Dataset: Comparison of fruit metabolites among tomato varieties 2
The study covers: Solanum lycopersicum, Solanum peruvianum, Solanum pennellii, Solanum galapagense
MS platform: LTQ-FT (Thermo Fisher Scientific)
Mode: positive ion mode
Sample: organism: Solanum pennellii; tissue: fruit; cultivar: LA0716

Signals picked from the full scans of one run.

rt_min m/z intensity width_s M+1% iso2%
8.33 206.066 1.7e4 19 - -
8.41 236.184 2.6e4 44 - -
8.41 324.207 1.5e4 29 - -
8.41 204.087 1.4e4 12 - -
8.41 340.124 1.3e4 26 - -
8.41 198.185 1.3e4 37 - -
8.47 210.061 6.9e4 18 - -
8.47 385.061 3.0e4 24 - -
8.50 230.990 1.1e5 7 - -
8.50 376.042 2.0e4 44 - -
8.53 378.040 2.0e4 7 - -
8.53 198.185 1.5e4 12 - -
8.56 294.264 2.0e4 42 - -
8.56 206.066 1.9e4 14 - -
8.56 381.035 1.3e4 14 - -
8.65 379.038 4.2e4 49 - -
8.68 810.900 1.5e4 28 - -
8.71 193.034 3.2e4 40 - -
8.71 204.087 1.2e4 24 - -
8.74 234.061 7.7e4 8 - -
8.74 206.066 1.6e4 20 - -
8.76 235.180 1.7e5 24 - -
8.76 210.061 5.3e4 20 - -
8.79 234.061 7.0e4 18 - -
8.79 294.264 2.2e4 8 - -
8.79 207.159 1.4e4 49 - -
8.82 230.990 9.6e4 30 - -
8.82 409.019 3.9e4 15 - -
8.82 266.232 1.5e4 34 - -
8.82 308.091 1.4e4 24 - -
8.90 409.019 4.1e4 26 15 -
8.93 162.076 3.9e4 5 - -
8.93 198.185 1.5e4 47 - -
8.96 381.035 1.4e4 23 - -
8.98 377.041 4.7e4 83 - -
8.98 391.284 1.3e4 11 - -
9.01 162.076 4.7e4 26 - -
9.04 609.270 5.2e4 79 - -
9.06 234.061 6.0e4 42 - -
9.09 235.180 1.6e5 24 - -
